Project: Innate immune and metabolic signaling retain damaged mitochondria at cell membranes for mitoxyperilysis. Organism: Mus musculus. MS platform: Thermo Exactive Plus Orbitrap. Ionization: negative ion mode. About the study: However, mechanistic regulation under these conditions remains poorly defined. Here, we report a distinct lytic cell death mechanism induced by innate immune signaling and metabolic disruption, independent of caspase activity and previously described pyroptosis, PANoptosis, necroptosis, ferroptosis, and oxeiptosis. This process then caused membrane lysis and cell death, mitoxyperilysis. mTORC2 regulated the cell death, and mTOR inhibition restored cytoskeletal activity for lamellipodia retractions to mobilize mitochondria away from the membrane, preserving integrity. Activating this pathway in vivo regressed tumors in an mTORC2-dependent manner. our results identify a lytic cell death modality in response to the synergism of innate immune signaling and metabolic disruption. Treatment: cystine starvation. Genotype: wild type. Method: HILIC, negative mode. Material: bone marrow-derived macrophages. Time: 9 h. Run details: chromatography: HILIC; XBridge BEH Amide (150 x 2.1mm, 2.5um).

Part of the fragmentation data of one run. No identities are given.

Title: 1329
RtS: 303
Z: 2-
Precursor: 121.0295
Mz: [121.0296, 93.0344, 91.6343, 91.6317, 76.9700, 109.9194, 59.6217, 131.6788, 66.0707, 51.7733, 74.3859, 51.2618, 55.5717, 56.8420, 59.5965, 62.3171]
rel_int: [100, 7, 3, 2, 2, 2, 1, 1, 1, 1, 1, 1, 1, 1, 1, 1]

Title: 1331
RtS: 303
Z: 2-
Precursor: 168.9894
Mz: [168.9896, 134.8660, 101.7433, 145.1024, 110.0251, 102.6634, 115.2804, 57.9006, 67.8501, 72.8998, 117.7215, 66.4561, 67.9405, 55.5647, 58.6062]
rel_int: [100, 11, 10, 9, 7, 7, 7, 7, 7, 7, 6, 6, 6, 6, 6]

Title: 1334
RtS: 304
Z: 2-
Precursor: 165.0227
Mz: [165.0229, 94.9808, 79.9571, 78.9857, 121.0660, 80.9650, 149.0096, 121.0296, 93.0344, 127.8975, 63.9619, 146.5033, 117.7982]
rel_int: [100, 29, 26, 25, 10, 10, 7, 5, 2, 2, 2, 1, 1]

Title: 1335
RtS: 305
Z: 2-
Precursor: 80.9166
Mz: [80.9166, 80.9649]
rel_int: [100, 1]

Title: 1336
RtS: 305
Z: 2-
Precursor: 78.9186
Mz: [78.9186, 63.9620]
rel_int: [100, 1]

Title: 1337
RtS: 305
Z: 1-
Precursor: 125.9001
Mz: [125.8999, 125.9290, 126.0198]
rel_int: [100, 41, 1]

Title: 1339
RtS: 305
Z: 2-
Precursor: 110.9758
Mz: [110.9758, 79.9571, 74.9640, 95.9523, 95.9344, 80.9649, 83.0502]
rel_int: [100, 10, 2, 2, 1, 1, 1]

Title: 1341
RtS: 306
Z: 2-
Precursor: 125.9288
Mz: [125.9290, 96.5309, 118.2861, 79.9215, 68.3470, 72.2090, 76.0434, 73.7269]
rel_int: [100, 2, 2, 1, 1, 1, 1, 1]

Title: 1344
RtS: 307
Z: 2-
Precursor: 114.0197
Mz: [114.0197, 104.7011, 85.3758, 54.9857, 54.4153, 50.3077, 52.7844]
rel_int: [100, 1, 1, 1, 1, 1, 1]

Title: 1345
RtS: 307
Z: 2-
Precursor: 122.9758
Mz: [122.9759, 79.9571, 94.9808]
rel_int: [100, 54, 50]

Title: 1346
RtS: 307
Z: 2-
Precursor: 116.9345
Mz: [116.9344, 99.9258]
rel_int: [100, 20]

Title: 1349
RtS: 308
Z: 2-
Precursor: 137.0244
Mz: [93.0345, 137.0245, 79.9571]
rel_int: [100, 89, 11]

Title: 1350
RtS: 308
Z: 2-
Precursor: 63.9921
Mz: [63.9921]
rel_int: [100]

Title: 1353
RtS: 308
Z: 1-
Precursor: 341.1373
Mz: [267.1246, 217.0534, 296.1320, 78.9266, 111.1177, 64.9381]
rel_int: [100, 71, 69, 67, 59, 50]

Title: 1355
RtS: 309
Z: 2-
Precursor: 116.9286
Mz: [116.9286, 99.9258]
rel_int: [100, 11]

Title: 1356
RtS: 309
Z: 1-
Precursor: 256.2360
Mz: [256.2365, 249.3114, 172.8629, 151.8419, 62.0425, 51.9700, 51.0126]
rel_int: [100, 1, 1, 1, 1, 1, 1]

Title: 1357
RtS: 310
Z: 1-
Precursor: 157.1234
Mz: [157.1236]
rel_int: [100]

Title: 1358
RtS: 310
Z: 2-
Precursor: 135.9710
Mz: [135.9711, 80.9650, 109.9421, 105.9606, 91.6327]
rel_int: [100, 6, 3, 3, 1]

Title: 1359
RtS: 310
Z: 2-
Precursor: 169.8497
Mz: [169.8498, 80.9166, 78.9186]
rel_int: [100, 11, 5]

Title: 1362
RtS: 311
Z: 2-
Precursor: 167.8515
Mz: [167.8517, 78.9186, 80.9649, 91.6334]
rel_int: [100, 19, 4, 2]

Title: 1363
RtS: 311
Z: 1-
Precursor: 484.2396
Mz: [61.9879, 78.9186, 80.9166, 256.2365, 255.2330]
rel_int: [100, 46, 24, 20, 4]

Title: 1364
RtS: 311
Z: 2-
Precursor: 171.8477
Mz: [171.8479, 80.9166, 154.0959, 144.0458]
rel_int: [100, 22, 2, 2]

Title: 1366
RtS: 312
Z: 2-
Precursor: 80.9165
Mz: [80.9166]
rel_int: [100]

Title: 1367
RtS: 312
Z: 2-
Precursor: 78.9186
Mz: [78.9186]
rel_int: [100]

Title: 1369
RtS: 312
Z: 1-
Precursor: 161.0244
Mz: [161.0246, 117.0347]
rel_int: [100, 28]

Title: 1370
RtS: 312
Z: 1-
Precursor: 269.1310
Mz: [62.9636, 269.1312, 72.9928]
rel_int: [100, 40, 5]

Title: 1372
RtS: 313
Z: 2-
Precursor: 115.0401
Mz: [115.0402, 71.0499, 71.0134]
rel_int: [100, 16, 4]

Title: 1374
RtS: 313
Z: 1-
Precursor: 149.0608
Mz: [105.0710, 149.0609]
rel_int: [100, 100]

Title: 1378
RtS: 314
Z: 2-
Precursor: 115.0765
Mz: [115.0765, 71.0499, 71.0135, 97.9314, 97.0295, 87.0563]
rel_int: [100, 6, 3, 3, 1, 1]

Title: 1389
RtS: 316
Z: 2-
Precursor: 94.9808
Mz: [94.9808, 79.9571, 91.6318, 76.9696]
rel_int: [100, 29, 2, 2]
